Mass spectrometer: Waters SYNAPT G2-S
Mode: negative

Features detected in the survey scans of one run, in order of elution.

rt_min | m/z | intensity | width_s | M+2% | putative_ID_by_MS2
7.26 | 301.165 | 3.2e3 | 12 | - |
7.26 | 257.175 | 2.5e3 | 28 | - |
7.34 | 489.268 | 2.2e4 | 17 | - |
7.34 | 419.227 | 1.7e4 | 17 | 20 |
7.34 | 511.251 | 9.5e3 | 17 | - |
7.34 | 183.139 | 3.4e3 | 17 | - |
7.34 | 333.190 | 2.1e3 | 28 | - |
7.40 | 567.315 | 3.6e4 | 21 | - |
7.40 | 431.227 | 1.1e4 | 17 | - |
7.40 | 229.144 | 8.0e3 | 21 | - |
7.40 | 224.061 | 5.6e3 | 32 | - |
7.40 | 315.180 | 5.5e3 | 24 | - |
7.40 | 467.262 | 2.9e3 | 21 | - |
7.40 | 255.160 | 2.5e3 | 33 | - |
7.48 | 347.170 | 2.1e3 | 28 | - |
7.53 | 227.128 | 1.2e4 | 20 | - |
7.53 | 395.206 | 9.8e3 | 20 | - |
7.53 | 441.211 | 8.7e3 | 13 | - |
7.53 | 453.211 | 7.8e3 | 21 | - |
7.53 | 477.258 | 4.0e3 | 23 | - |
7.53 | 335.185 | 2.3e3 | 20 | - |
7.61 | 512.266 | 3.4e4 | 12 | 8 | C26H43NO7S [M-H]-
7.61 | 551.304 | 3.9e3 | 20 | - |
7.67 | 445.242 | 3.8e3 | 69 | - |
7.67 | 441.172 | 3.6e3 | 25 | - |
7.67 | 253.143 | 2.7e3 | 28 | - |
7.67 | 381.227 | 2.3e3 | 16 | - |
7.67 | 197.154 | 2.1e3 | 20 | - |
7.67 | 425.253 | 1.7e3 | 20 | - |
7.73 | 325.183 | 9.6e3 | 36 | - | C18H29O3S-
7.73 | 267.123 | 3.0e3 | 20 | - |
7.81 | 293.178 | 7.0e3 | 20 | - |
7.81 | 315.253 | 3.0e3 | 16 | - |
7.87 | 725.392 | 1.6e4 | 16 | - |
7.87 | 288.619 | 5.6e3 | 43 | - |
7.95 | 397.222 | 1.2e4 | 13 | - |
8.08 | 313.237 | 6.8e3 | 20 | - |
8.20 | 579.335 | 1.5e4 | 15 | - |
8.20 | 447.236 | 1.7e3 | 15 | - |
8.28 | 455.246 | 6.4e3 | 13 | - |
8.55 | 573.178 | 4.2e3 | 23 | - |
8.55 | 233.154 | 2.8e3 | 23 | - |
8.80 | 371.242 | 2.6e3 | 25 | - |
8.80 | 265.147 | 2.3e3 | 101 | - |
8.80 | 315.253 | 1.7e3 | 28 | - |
9.07 | 299.258 | 1.0e4 | 25 | - |
9.07 | 299.095 | 2.0e3 | 33 | - |
9.21 | 339.199 | 6.3e3 | 48 | 7 |
9.21 | 367.246 | 1.7e3 | 20 | - |
9.27 | 297.243 | 2.2e3 | 25 | - |
9.49 | 337.204 | 1.9e3 | 41 | - |
9.54 | 116.929 | 1.7e4 | 60 | - |
9.54 | 117.929 | 2.2e3 | 160 | - |
9.54 | 194.906 | 2.1e3 | 149 | - |
9.54 | 165.979 | 1.9e3 | 76 | - |
9.60 | 271.227 | 1.6e3 | 25 | - |
9.74 | 102.957 | 1.8e3 | 258 | - |
9.88 | 341.142 | 6.2e3 | 13 | - |
9.88 | 274.884 | 1.8e3 | 53 | - |
9.96 | 144.923 | 3.1e3 | 132 | - |
10.15 | 355.157 | 2.2e5 | 13 | - |
10.35 | 265.147 | 2.1e4 | 28 | 6 |
10.35 | 100.934 | 6.6e3 | 177 | - |
10.48 | 297.152 | 2.7e3 | 49 | - |
10.76 | 383.188 | 9.5e4 | 13 | - |
12.29 | 321.173 | 5.5e3 | 31 | 5 |
12.87 | 311.168 | 9.1e3 | 56 | - | C17H27O3S-
12.87 | 309.173 | 2.9e3 | 28 | - |
13.09 | 134.895 | 3.2e3 | 253 | - |
13.23 | 312.171 | 2.1e3 | 61 | - |
13.28 | 248.960 | 2.5e4 | 20 | - |
13.28 | 112.986 | 2.3e4 | 56 | - |
13.28 | 180.973 | 1.0e4 | 20 | - |
13.28 | 568.828 | 2.9e3 | 15 | - |
13.28 | 720.776 | 2.8e3 | 15 | - |
13.28 | 348.894 | 2.4e3 | 71 | - |
13.28 | 804.737 | 1.8e3 | 15 | - |
13.28 | 500.842 | 1.7e3 | 99 | - |
13.48 | 304.913 | 3.7e3 | 12 | - |
13.48 | 146.961 | 3.1e3 | 23 | - |
13.48 | 320.885 | 2.1e3 | 12 | - |
13.48 | 134.865 | 2.0e3 | 16 | - |
13.48 | 194.905 | 1.9e3 | 36 | - |
13.56 | 116.929 | 3.7e4 | 16 | - |
13.56 | 117.929 | 3.7e3 | 16 | - |
13.75 | 145.931 | 1.4e4 | 39 | - |
13.75 | 235.926 | 7.1e3 | 44 | - |
13.81 | 352.852 | 5.7e3 | 24 | - |
13.81 | 101.941 | 5.0e3 | 33 | - |
13.81 | 151.923 | 3.3e3 | 39 | - |
13.81 | 420.839 | 3.2e3 | 28 | - |
13.81 | 356.829 | 2.7e3 | 36 | - |
13.81 | 262.857 | 1.9e3 | 33 | - |
13.89 | 424.816 | 1.8e3 | 31 | 21 |
13.89 | 207.931 | 1.6e3 | 44 | - |
